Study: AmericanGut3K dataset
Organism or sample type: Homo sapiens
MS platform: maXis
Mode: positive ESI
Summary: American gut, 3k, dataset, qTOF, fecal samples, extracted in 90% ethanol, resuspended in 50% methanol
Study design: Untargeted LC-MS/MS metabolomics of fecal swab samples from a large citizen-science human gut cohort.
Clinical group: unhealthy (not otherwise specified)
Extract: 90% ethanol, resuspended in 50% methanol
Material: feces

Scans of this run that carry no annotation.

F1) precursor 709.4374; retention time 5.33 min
picco 709.4329: 999
picco 707.4357: 221
picco 706.4448: 199
picco 186.1600: 173
picco 707.3469: 167
picco 705.4449: 153
picco 199.1272: 133
picco 358.1501: 131
picco 255.1145: 114
picco 306.2710: 114
picco 707.2881: 102
picco 114.1382: 99
picco 412.1421: 99
picco 633.3779: 97
picco 281.1390: 94
picco 339.2652: 94
picco 323.8249: 91
picco 551.3092: 91
picco 653.3361: 91
picco 401.1903: 85
picco 635.5901: 85
picco 658.8263: 85
picco 251.1462: 82
picco 387.1309: 82
picco 121.0996: 79
picco 135.1190: 79
picco 428.1750: 79
picco 651.2896: 79
picco 593.3000: 77
picco 186.9357: 74
picco 133.0889: 71
picco 143.0809: 71
picco 146.1029: 71
picco 265.1642: 71
picco 499.3680: 71
picco 592.7087: 71

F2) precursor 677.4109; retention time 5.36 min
picco 677.4142: 999
picco 369.1401: 468
picco 175.1338: 427
picco 323.2596: 385
picco 674.5081: 354
picco 368.2003: 343
picco 375.2209: 343
picco 525.3031: 333
picco 173.1354: 323
picco 192.9775: 323
picco 146.0948: 312
picco 131.0722: 302
picco 552.4172: 302
picco 187.1167: 291
picco 360.1396: 281
picco 409.1698: 281
picco 629.0632: 281
picco 603.3492: 270
picco 635.3386: 270
picco 642.3469: 270
picco 134.1016: 260
picco 359.8579: 260
picco 603.2815: 260
picco 371.1725: 250
picco 497.2493: 250
picco 675.3820: 250
picco 353.1422: 239
picco 234.0784: 229
picco 408.3399: 229
picco 559.1152: 229
picco 600.3481: 229
picco 617.3765: 229
picco 459.2766: 219
picco 621.3825: 219
picco 668.3464: 219
picco 213.1412: 208

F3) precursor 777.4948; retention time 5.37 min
picco 777.4985: 999
picco 775.4822: 807
picco 151.1088: 140
picco 133.1042: 112
picco 351.2071: 107
picco 774.4244: 94
picco 397.2322: 91
picco 627.6741: 91
picco 727.5226: 82
picco 147.0804: 80
picco 696.4805: 78
picco 773.9331: 78
picco 775.3553: 78
picco 398.1323: 75
picco 268.9847: 73
picco 281.1840: 73
picco 409.9030: 73
picco 596.3355: 73
picco 602.0097: 73
picco 111.0798: 71
picco 118.0890: 69
picco 715.3752: 69
picco 751.3176: 69
picco 769.1069: 69
picco 177.1258: 66
picco 276.9722: 64
picco 521.2816: 64
picco 774.5499: 64
picco 323.2650: 62
picco 602.0781: 62
picco 628.3370: 62
picco 453.3118: 59
picco 608.2979: 59
picco 102.0686: 57
picco 326.1733: 57
picco 371.1563: 57

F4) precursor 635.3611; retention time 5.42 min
picco 635.3606: 999
picco 171.1373: 55
picco 295.1794: 53
picco 172.1415: 43
picco 633.3646: 39
picco 633.2786: 38
picco 345.2146: 37
picco 121.1004: 36
picco 491.2530: 31
picco 632.4102: 31
picco 227.2136: 30
picco 560.3060: 30
picco 165.1301: 28
picco 199.1477: 26
picco 261.0811: 26
picco 579.2664: 26
picco 173.1333: 26
picco 309.1899: 26
picco 327.1974: 26
picco 312.1888: 24
picco 579.3085: 24
picco 117.0902: 22
picco 593.0391: 22
picco 379.1261: 21
picco 307.2477: 21
picco 632.3566: 19
picco 133.0868: 19
picco 119.0871: 18
picco 173.0198: 18
picco 217.1202: 18
picco 428.7911: 18
picco 592.8057: 18
picco 305.1707: 18
picco 89.0605: 17
picco 129.0749: 17
picco 222.9691: 17

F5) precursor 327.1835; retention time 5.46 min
picco 291.1908: 999
picco 99.0106: 938
picco 271.1313: 908
picco 299.1638: 878
picco 83.0790: 848
picco 267.1980: 848
picco 303.1639: 848
picco 106.0765: 817
picco 325.0758: 817
picco 161.0084: 787
picco 133.0866: 726
picco 216.0904: 726
picco 121.1016: 696
picco 325.2026: 666
picco 247.1324: 635
picco 318.1381: 635
picco 262.2198: 605
picco 294.0963: 575
picco 190.1522: 545
picco 213.0416: 484
picco 307.1528: 484

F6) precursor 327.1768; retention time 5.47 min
picco 327.1789: 999
picco 325.1956: 55
picco 91.0531: 48
picco 325.1694: 33
picco 259.1014: 31
picco 183.0570: 27
picco 79.0548: 27
picco 188.8866: 26
picco 265.1798: 26
picco 267.1946: 26
picco 190.1703: 25
picco 309.1940: 24
picco 98.9774: 23
picco 217.0919: 23
picco 167.1452: 22
picco 207.1800: 22
picco 303.1521: 22
picco 171.0160: 22
picco 236.7710: 22
picco 200.0405: 21
picco 159.0101: 20
picco 163.0570: 20
picco 185.0247: 20
picco 311.2262: 20
picco 77.0059: 19
picco 95.0859: 18
picco 184.1205: 18
picco 185.0025: 17
picco 199.0979: 17
picco 307.2309: 17
picco 325.2559: 17
picco 140.9211: 16
picco 171.1370: 15
picco 222.9706: 15
picco 253.2142: 15
picco 262.8129: 15

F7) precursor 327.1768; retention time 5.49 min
picco 327.1768: 999
picco 91.0529: 244
picco 203.0379: 132
picco 83.0490: 125
picco 325.2159: 102
picco 149.1308: 89
picco 150.1381: 79
picco 293.9830: 72
picco 305.6658: 62
picco 89.0613: 60
picco 95.0159: 60
picco 107.0465: 60
picco 130.0715: 60
picco 219.8135: 60
picco 285.1267: 57
picco 196.0987: 55
picco 119.0857: 53
picco 178.9885: 53
picco 295.2220: 53
picco 225.1263: 51
picco 121.0992: 45
picco 206.1637: 38
picco 253.1808: 38

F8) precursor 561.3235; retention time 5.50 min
picco 561.3292: 999
picco 261.1877: 121
picco 201.1628: 117
picco 379.2475: 106
picco 117.0691: 95
picco 227.1976: 91
picco 391.1559: 75
picco 407.2355: 75
picco 381.2282: 73
picco 559.3249: 73
picco 177.1202: 69
picco 500.2811: 69
picco 511.3445: 69
picco 262.1896: 67
picco 441.2603: 67
picco 559.8227: 65
picco 85.0653: 63
picco 278.1749: 61
picco 380.2509: 61
picco 145.1013: 60
picco 195.0403: 60
picco 331.9768: 58
picco 163.1088: 56
picco 231.1705: 56
picco 92.0560: 54
picco 121.1004: 54
picco 280.1157: 54
picco 375.2438: 54
picco 120.0886: 52
picco 148.1185: 52
picco 349.1637: 52
picco 417.2013: 52
picco 81.0711: 50
picco 277.2094: 50
picco 133.1014: 48
picco 173.1304: 48

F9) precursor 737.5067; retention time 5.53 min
picco 737.5068: 999
picco 297.1859: 64
picco 735.3376: 54
picco 178.1222: 51
picco 733.4761: 47
picco 679.2905: 46
picco 399.1336: 42
picco 733.5416: 39
picco 115.0782: 35
picco 655.4307: 33
picco 439.2323: 31
picco 199.1551: 30
picco 167.1162: 29
picco 227.2068: 29
picco 261.1982: 29
picco 616.2770: 29
picco 661.4399: 29
picco 734.4357: 28
picco 481.2738: 27
picco 652.0468: 27
picco 727.8850: 27
picco 119.0862: 26
picco 133.0886: 26
picco 319.2295: 26
picco 338.3431: 26
picco 447.2023: 26
picco 731.4020: 26
picco 131.0502: 25
picco 194.1084: 25
picco 734.5436: 25
picco 159.1213: 25
picco 239.1535: 25
picco 284.9980: 25
picco 446.1547: 25
picco 529.8066: 25
picco 621.3083: 25

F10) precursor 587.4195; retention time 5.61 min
picco 199.1690: 999
picco 569.3901: 138
picco 200.1726: 126
picco 587.4188: 105
picco 133.0859: 52
picco 89.0601: 48
picco 570.3929: 33

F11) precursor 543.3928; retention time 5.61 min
picco 199.1690: 999
picco 525.3633: 139
picco 200.1727: 128
picco 543.3925: 72
picco 133.0863: 42
picco 89.0605: 42
picco 526.3680: 42

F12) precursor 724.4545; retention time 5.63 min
picco 724.4537: 999
picco 551.3029: 31
picco 199.1686: 18
